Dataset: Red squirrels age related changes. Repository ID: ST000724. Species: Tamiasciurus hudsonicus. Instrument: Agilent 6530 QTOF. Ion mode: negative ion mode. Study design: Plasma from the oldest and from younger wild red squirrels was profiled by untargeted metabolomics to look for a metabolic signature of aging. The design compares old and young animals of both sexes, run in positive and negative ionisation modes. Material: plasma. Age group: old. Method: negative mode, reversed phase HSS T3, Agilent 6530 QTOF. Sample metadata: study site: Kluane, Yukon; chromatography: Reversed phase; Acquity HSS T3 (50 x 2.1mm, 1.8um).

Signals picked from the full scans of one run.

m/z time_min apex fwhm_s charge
429.209 16.44 1.9e3 7 -
647.307 16.46 2.9e3 5 1
717.316 16.46 1.9e3 80 -
525.258 16.47 2.0e3 5 1
493.245 16.48 1.1e4 6 1
339.254 16.48 3.4e3 5 1
453.175 16.48 2.9e3 5 1
363.216 16.49 1.8e3 9 -
455.228 16.50 3.0e3 5 1
525.265 16.51 2.1e3 7 -
190.928 16.51 2.0e3 102 -
187.133 16.53 7.2e3 5 1
415.198 16.53 5.5e3 6 1
667.333 16.54 3.0e3 9 1
507.232 16.56 3.4e3 5 1
290.143 16.56 1.7e3 12 1
215.869 16.56 2.4e3 13 -
333.206 16.58 2.3e3 6 -
229.144 16.58 1.9e3 5 -
331.180 16.59 4.9e3 5 1
510.269 16.60 1.7e3 7 -
427.193 16.61 6.5e3 5 1
530.279 16.61 2.4e3 9 -
413.217 16.65 3.7e3 6 1
219.849 16.66 1.8e3 3 -
510.260 16.67 2.3e3 6 -
569.215 16.67 3.5e3 5 1
579.243 16.68 7.9e3 5 1
437.184 16.68 1.8e3 6 1
514.278 16.69 3.0e3 13 1
424.051 16.69 2.5e3 4 1
347.183 16.70 7.5e3 4 1
321.168 16.70 4.7e3 5 1
429.209 16.71 1.8e3 11 -
229.144 16.72 9.5e3 5 1
646.323 16.72 2.5e3 6 -
365.233 16.73 3.5e3 5 1
497.271 16.73 3.3e3 10 1
335.221 16.74 3.5e3 5 -
239.129 16.75 8.8e3 6 1
381.228 16.75 2.7e3 5 1
399.230 16.76 3.4e3 5 1
207.051 16.77 2.3e3 175 -
507.254 16.77 2.1e3 7 1
401.218 16.79 4.4e3 7 1
349.200 16.79 1.9e3 6 -
405.213 16.80 2.7e3 5 1
347.173 16.82 6.7e3 6 -
637.359 16.82 9.8e3 5 1
345.227 16.82 2.9e3 5 1
319.177 16.86 3.7e3 5 1
255.160 16.87 1.0e4 5 1
507.226 16.88 1.0e4 5 1
333.207 16.89 9.1e3 6 1
546.256 16.89 2.1e3 5 -
257.173 16.89 1.9e3 6 -
653.353 16.92 4.8e3 5 1
327.177 16.92 2.1e3 3 -
531.228 16.93 2.3e3 5 -
327.171 16.93 1.9e3 4 -
541.266 16.94 8.8e3 6 1
525.269 16.94 4.8e3 25 1
329.233 16.95 2.7e3 5 1
429.207 16.96 3.8e3 8 -
513.271 16.97 4.7e3 7 -
215.869 16.97 2.1e3 70 -
265.851 16.97 1.8e3 29 -
233.862 16.97 1.6e3 95 -
413.214 16.98 2.8e3 5 1
134.885 16.98 1.8e3 6 -
473.135 16.99 2.4e3 5 1
415.198 16.99 2.1e3 4 -
443.103 16.99 2.1e3 5 -
401.137 17.00 6.8e3 5 1
709.342 17.00 4.6e3 4 1
479.153 17.00 3.2e3 5 -
379.154 17.01 7.2e3 6 1
319.176 17.02 5.5e3 5 1
347.173 17.03 9.7e3 9 1
277.108 17.03 7.6e3 5 1
509.271 17.04 1.2e4 20 1
494.248 17.05 2.7e3 12 -
530.279 17.06 2.4e3 11 -
527.257 17.06 1.8e3 8 -
335.222 17.07 5.6e3 5 1
381.227 17.07 3.8e3 5 1
637.358 17.07 2.9e3 5 1
499.289 17.07 2.3e3 12 -
407.279 17.07 1.9e3 5 1
175.023 17.09 2.9e3 47 -
413.217 17.10 1.1e4 5 1
498.287 17.10 6.0e3 10 -
205.839 17.10 4.3e3 112 -
555.276 17.10 1.8e3 5 1
495.260 17.11 9.9e3 7 1
285.207 17.12 6.7e3 4 1
655.299 17.12 3.9e3 6 1
239.128 17.12 2.3e3 4 -
185.118 17.12 1.0e4 9 1
201.149 17.12 2.9e3 5 1
